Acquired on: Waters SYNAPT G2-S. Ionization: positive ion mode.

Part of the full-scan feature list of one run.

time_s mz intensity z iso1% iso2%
465 411.1382 1.4e2 - - -
465 82.0137 1.4e2 - - -
466 877.7164 5.7e2 - - -
466 895.6918 3.4e2 - - -
466 365.0755 3.1e2 - - -
466 600.5006 2.5e2 - - -
466 223.1676 2.1e2 - - -
466 105.9528 2.0e2 - - -
466 282.2739 1.9e2 - - -
466 281.0983 1.5e2 - - -
466 471.2425 3.5e2 - - -
466 182.9587 2.1e2 - - -
467 144.9808 1.8e2 - - -
467 301.1599 1.7e2 - - -
468 208.9411 3.1e2 - - -
468 137.9633 2.3e2 - - -
468 167.1424 1.7e2 - - -
468 311.2163 1.6e2 - - -
468 158.0956 1.3e2 - - -
468 331.2059 1.2e2 - - -
468 90.9757 1.2e2 - - -
469 769.2906 5.2e2 1 48 -
469 243.8813 3.4e2 - - -
469 338.2784 2.1e2 - - -
471 769.2984 5.3e2 1 48 -
471 946.7222 2.2e2 - - -
471 883.7589 1.8e2 - - -
471 146.9792 1.8e2 - - -
471 279.1559 1.5e2 - - -
471 460.3583 1.4e2 - - -
471 307.8549 1.3e2 - - -
471 895.7004 5.2e2 - - -
471 218.1518 2.0e2 - - -
471 121.1001 1.8e2 - - -
473 899.7699 1.9e2 - - -
473 476.1668 1.9e2 - - -
473 602.5120 1.4e2 - - -
474 133.0634 2.2e2 - - -
476 739.2274 6.1e2 - - -
476 405.2566 3.9e2 - - -
476 107.0838 2.5e2 - - -
476 199.1780 1.4e2 - - -
478 57.0695 5.1e2 - - -
478 882.7463 2.5e2 - - -
478 597.4779 2.4e2 - - -
478 758.5579 1.8e2 - - -
479 904.7373 5.1e2 - - -
479 460.1889 3.9e2 - - -
479 327.2105 3.5e2 - - -
479 873.7687 2.5e2 - - -
479 105.0690 2.3e2 - - -
479 413.2661 1.4e2 - - -
479 431.2501 1.2e2 - - -
481 118.0641 1.8e2 - - -
481 169.0239 1.7e2 - - -
482 249.1809 5.7e2 - - -
482 191.1777 4.4e2 - - -
482 301.0724 4.1e2 - - -
482 601.5108 3.3e2 - - -
482 257.0958 3.2e2 - - -
482 365.2023 2.4e2 - - -
482 243.8804 2.0e2 - - -
482 233.0774 2.0e2 - - -
482 325.2330 1.9e2 - - -
482 946.7265 1.7e2 - - -
482 271.1485 1.4e2 - - -
483 130.9654 7.7e2 - - -
483 329.2275 6.1e2 - - -
483 338.2726 4.1e2 - - -
483 250.1768 1.7e2 - - -
484 127.0053 6.3e2 - - -
484 301.1297 4.4e2 - - -
484 921.7228 3.5e2 - - -
484 261.1297 1.7e2 - - -
484 93.0684 1.1e2 - - -
485 377.1626 5.3e2 - - -
485 855.7399 3.9e2 - - -
485 674.4975 2.9e2 - - -
485 253.2133 2.4e2 - - -
485 323.1583 1.5e2 - - -
485 186.9549 1.4e2 - - -
486 209.1499 2.5e2 - - -
486 355.2057 2.2e2 - - -
486 215.8879 2.2e2 - - -
487 159.1157 1.3e2 - - -
487 881.6941 1.3e2 - - -
487 170.9954 1.0e2 - - -
490 379.2160 2.8e2 - - -
490 431.2535 2.5e2 - - -
490 971.7417 1.2e2 - - -
491 357.2348 7.6e2 - - -
491 335.2556 5.6e2 - - -
491 243.8820 3.7e2 - - -
491 397.2314 2.3e2 - - -
491 239.0870 2.2e2 - - -
491 101.9637 2.2e2 - - -
491 321.1824 1.8e2 - - -
491 429.2359 1.6e2 - - -
491 174.1262 1.5e2 - - -
492 181.1200 6.4e2 - - -
492 135.1160 5.8e2 - - -
492 381.2571 3.5e2 - - -
492 881.7632 3.1e2 - - -
492 856.7361 2.7e2 - - -
492 507.2179 1.9e2 - - -
492 437.1985 1.8e2 - - -
492 111.0435 1.7e2 - - -
492 145.0994 1.6e2 - - -
492 395.1646 1.4e2 - - -
492 112.0518 1.1e2 - - -
493 105.0325 6.9e2 - - -
493 112.9658 4.2e2 - - -
493 209.1523 3.6e2 - - -
493 156.8889 3.0e2 - - -
493 118.0637 2.6e2 - - -
493 109.0998 2.2e2 - - -
493 98.9852 1.9e2 - - -
493 245.8758 1.2e2 - - -
495 387.2687 7.7e2 1 22 -
495 453.2044 3.2e2 - - -
495 313.2727 2.2e2 - - -
495 97.9901 1.3e2 - - -
495 373.1808 1.3e2 - - -
496 293.2072 5.6e2 - - -
496 458.2692 4.9e2 - - -
496 283.1860 4.8e2 - - -
496 523.1880 3.5e2 - - -
496 413.2624 3.4e2 - - -
496 453.1667 3.2e2 - - -
496 395.2017 3.1e2 - - -
496 169.0248 2.3e2 - - -
496 257.1337 1.8e2 - - -
496 879.7279 1.5e2 - - -
496 189.1616 1.3e2 - - -
497 299.1798 7.1e2 - - -
497 187.1246 2.7e2 - - -
497 185.1519 1.6e2 - - -
497 315.1542 1.4e2 - - -
497 281.1686 1.3e2 - - -
497 175.1474 1.2e2 - - -
497 82.0131 1.2e2 - - -
497 271.1478 1.1e2 - - -
498 922.7076 3.9e2 - - -
498 285.2022 2.8e2 - - -
498 144.9808 2.1e2 - - -
498 218.1526 1.2e2 - - -
499 581.2513 5.2e2 - - -
499 597.2233 5.1e2 - - -
499 184.8844 4.5e2 - - -
499 103.0748 3.3e2 - - -
499 750.3472 3.3e2 - - -
499 175.1298 3.2e2 - - -
499 785.2682 2.7e2 - - -
499 598.4855 2.3e2 - - -
499 436.3413 2.0e2 - - -
499 191.9388 1.9e2 - - -
499 323.2155 1.9e2 - - -
499 200.2004 1.6e2 - - -
499 221.1517 1.6e2 - - -
499 309.1811 8.3e1 - - -
501 233.1878 5.9e2 - - -
501 271.1681 5.2e2 - - -
501 158.0946 2.6e2 - - -
501 218.9251 1.8e2 - - -
501 286.0963 1.6e2 - - -
501 217.8565 1.5e2 - - -
501 321.2383 1.3e2 - - -
502 182.9603 2.6e2 - - -
502 283.1835 2.6e2 - - -
502 856.7308 2.2e2 - - -
502 281.0975 2.0e2 - - -
502 263.2332 2.0e2 - - -
502 257.1512 1.9e2 - - -
502 388.3358 9.3e1 - - -
503 447.3439 2.7e2 - - -
503 171.0988 1.9e2 - - -
503 769.2979 1.8e2 - - -
504 338.2728 4.1e2 - - -
504 882.7540 3.6e2 - - -
504 301.0721 3.0e2 - - -
504 113.0596 2.4e2 - - -
504 213.1087 2.4e2 - - -
504 926.8098 1.7e2 - - -
504 167.9850 1.4e2 - - -
505 872.7685 5.3e2 - - -
505 182.1891 1.9e2 - - -
505 321.2022 1.6e2 - - -
505 947.7214 1.6e2 - - -
506 283.2605 3.3e2 - - -
506 827.2798 3.2e2 - - -
506 867.6749 1.8e2 - - -
506 289.1376 1.5e2 - - -
506 295.2211 1.2e2 - - -
508 575.4957 4.6e2 - - -
508 583.4089 3.3e2 - - -
508 232.8878 2.2e2 - - -
508 472.2487 1.9e2 - - -
508 290.8542 1.3e2 - - -
509 251.1623 6.3e2 - - -
509 249.1816 4.1e2 - - -
